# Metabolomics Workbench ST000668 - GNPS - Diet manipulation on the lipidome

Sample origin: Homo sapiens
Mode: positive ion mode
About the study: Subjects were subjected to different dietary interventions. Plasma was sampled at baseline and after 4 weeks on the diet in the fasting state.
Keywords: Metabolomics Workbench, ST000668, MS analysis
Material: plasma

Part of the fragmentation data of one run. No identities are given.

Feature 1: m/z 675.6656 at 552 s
strong (>30%): 640.6273
medium (5-30%): 360.3522 675.6646

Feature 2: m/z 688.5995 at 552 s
strong (>30%): 640.6279
medium (5-30%): 360.3509 369.3503 675.6647

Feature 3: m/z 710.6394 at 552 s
strong (>30%): 369.3509 640.6277 688.5713 710.6359
medium (5-30%): 360.3529 411.3465 437.3607 465.3922 493.4221 521.4548 675.6652 692.6301
weak (<5%): 367.3357 439.3771 467.4111 549.4870 647.5721 671.5731

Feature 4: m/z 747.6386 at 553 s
strong (>30%): 734.6403 735.5660 735.6464 747.6381
medium (5-30%): 59.0626 369.3506 370.3552 710.6402
weak (<5%): 367.2261 640.6320 671.5735 672.5761 688.5706 695.5746 716.6304 717.6353 730.6008 734.5743

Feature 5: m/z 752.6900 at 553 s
strong (>30%): 735.5670 747.6400
medium (5-30%): 88.1128 369.3497 734.6434 735.6454 752.6880
weak (<5%): 370.3555

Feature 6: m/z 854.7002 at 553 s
strong (>30%): 184.0725 747.6387 760.5831 854.7009
medium (5-30%): 734.6408 735.5646 735.6453 752.6853
weak (<5%): 369.3526

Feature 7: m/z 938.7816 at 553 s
strong (>30%): 601.5189 854.7014 903.7430 938.7795
medium (5-30%): 184.0725 575.5011 603.5309 621.4855 623.5020 647.5026 747.6370 760.5831
weak (<5%): 285.2197 577.5173 735.5673 752.6884

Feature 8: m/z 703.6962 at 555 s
strong (>30%): 640.6274 687.5674 703.6956
medium (5-30%): 319.2243 369.3498 646.6465 664.6483

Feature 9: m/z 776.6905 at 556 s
strong (>30%): 88.1124 369.3510 716.6889 723.6362 776.6901
medium (5-30%): 640.6329 671.5721 706.6124 716.5864
weak (<5%): 303.2336 367.3345 370.3560

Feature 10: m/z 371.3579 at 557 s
strong (>30%): 369.3514
medium (5-30%): 147.1170 161.1315 360.3502 371.3592
weak (<5%): 133.1004 149.1309 175.1479 189.1632 201.1640 215.1798 259.2396

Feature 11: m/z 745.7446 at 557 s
strong (>30%): 736.6425
medium (5-30%): 88.1129 369.3505 370.3535 437.3598 439.3782 463.3779 465.3919 491.4095 519.4387 547.4684 549.4877 575.5059 672.5779 680.6175 696.5922 736.5738 745.7393

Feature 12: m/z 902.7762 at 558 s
strong (>30%): 575.5022 589.4807 613.4807 862.7446 867.7413 869.7192 886.7443 902.7682
medium (5-30%): 277.2163 549.4879 563.4642 565.4821 587.4642 615.4965 736.6430 762.6013 762.6559 851.7115

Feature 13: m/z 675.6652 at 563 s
strong (>30%): 360.3524 640.6273
medium (5-30%): 675.6659
weak (<5%): 642.2807 658.6398

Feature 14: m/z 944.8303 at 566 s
strong (>30%): 752.6854 881.7557 909.7783
medium (5-30%): 599.5017 603.5305 752.5619 857.7160 926.8099
weak (<5%): 261.2194 577.5161 578.5208 597.4827 601.5159 605.5381 625.5130 626.5188 627.5255 863.7513

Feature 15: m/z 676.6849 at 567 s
strong (>30%): 369.3508 641.6313
medium (5-30%): 360.3520 361.3547 640.6288 673.5889
weak (<5%): 367.3333

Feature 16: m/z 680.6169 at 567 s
strong (>30%): 369.3523 641.6317 680.6207
medium (5-30%): 277.2159 295.2262 360.3513 361.3537 663.5712 673.5895 676.6693
weak (<5%): 640.6268

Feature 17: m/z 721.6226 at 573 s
strong (>30%): 369.3518 439.3776 467.4104 685.5488 712.6424 721.6239
medium (5-30%): 59.0624 295.2273 411.3462 495.4412 523.4727 551.5004 663.5688 673.5878 708.6286
weak (<5%): 317.2095 367.3369 712.5688

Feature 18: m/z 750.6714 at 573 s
strong (>30%): 721.6208 750.6739
medium (5-30%): 88.1130 369.3511 439.3771 467.4102 495.4393 523.4744 685.5531 708.6288 712.6437
weak (<5%): 411.3464 551.4996 663.5719 673.5917 712.5732

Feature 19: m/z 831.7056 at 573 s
strong (>30%): 814.6887
medium (5-30%): 184.0727 493.4252 517.4229 519.4401 521.4543 543.4382 597.4876 721.6245 750.6755 797.6623 831.7057
weak (<5%): 569.4531 571.4739 599.4995 712.6478

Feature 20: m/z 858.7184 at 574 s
strong (>30%): 814.6880 831.6992 858.7197
medium (5-30%): 184.0722 517.4272 519.4384 521.4583 547.4705 549.4852 571.4731 597.4879 721.6197 750.6772 797.6672
weak (<5%): 543.4398 569.4618 575.5048 841.7025

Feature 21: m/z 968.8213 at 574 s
strong (>30%): 814.6920 864.7287 968.8248
medium (5-30%): 519.4409 543.4435 547.4725 549.4866 551.5003 565.4831 577.5206 591.4962 831.7093 858.7203 933.7922
weak (<5%): 545.4560 603.5349 651.5350 750.6777

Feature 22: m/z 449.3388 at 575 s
strong (>30%): 59.0620
medium (5-30%): 149.0220 167.0391 350.3441 391.2912 436.3458 449.3392
weak (<5%): 391.3226

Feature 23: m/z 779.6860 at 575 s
strong (>30%): 738.6591 743.6125
medium (5-30%): 439.3770 465.3926 467.4090 493.4241 521.4537 523.4715 549.4868 577.5176 579.5309 744.6230 779.6836
weak (<5%): 59.0632 495.4399 515.4106 551.4975

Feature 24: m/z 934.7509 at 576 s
strong (>30%): 884.7748 919.7341 919.8094 934.7563
medium (5-30%): 591.4962 599.5016 600.5042 601.5159 602.5200 606.5521 617.5117 623.5026 625.5181 866.7672 890.7204 890.7783 917.7228
weak (<5%): 577.5214

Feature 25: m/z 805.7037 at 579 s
strong (>30%): 493.4228 545.4557 790.6904 802.6863 805.6990
medium (5-30%): 59.0618 184.0728 491.4084 505.4211 507.4378 519.4393 547.4714 573.4857 601.5176 773.6631 784.7561 802.7606
weak (<5%): 517.4224

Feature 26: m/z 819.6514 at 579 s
strong (>30%): 493.4237 790.6879 802.6868 805.6994 819.6437
medium (5-30%): 184.0726 491.4071 505.4261 519.4396 545.4536 547.4703 573.4887 575.4965 601.5185 773.6628 784.7546 802.7578
weak (<5%): 805.5460

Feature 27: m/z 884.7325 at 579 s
strong (>30%): 573.4880 575.5016 790.6876 805.6982 819.6445 819.7187 884.7375
medium (5-30%): 493.4238 519.4391 545.4522 547.4699 601.5175 784.7503 802.6878 802.7612 867.7036
weak (<5%): 521.4496 599.5002

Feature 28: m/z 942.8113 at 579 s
strong (>30%): 573.4890 575.5017 605.5493 819.6448 819.7231 884.7333 907.7737 942.8113
medium (5-30%): 493.4241 577.5176 601.5146 603.5357 623.5027 625.5171 790.6932 802.6844 805.7007 867.7076

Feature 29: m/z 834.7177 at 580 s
strong (>30%): 795.6465 828.7017 834.7209
medium (5-30%): 88.1119 523.4711 808.5813
weak (<5%): 184.0728 533.4545 547.4694 778.6890 808.6464 811.6820 817.6902

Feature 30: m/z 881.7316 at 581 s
strong (>30%): 840.7081 845.6622 881.7228
medium (5-30%): 184.0729 521.4565 758.5706 795.6483 823.6858 834.7208 845.7314
weak (<5%): 519.4435 523.4724 543.4379 545.4536 547.4728 828.7060
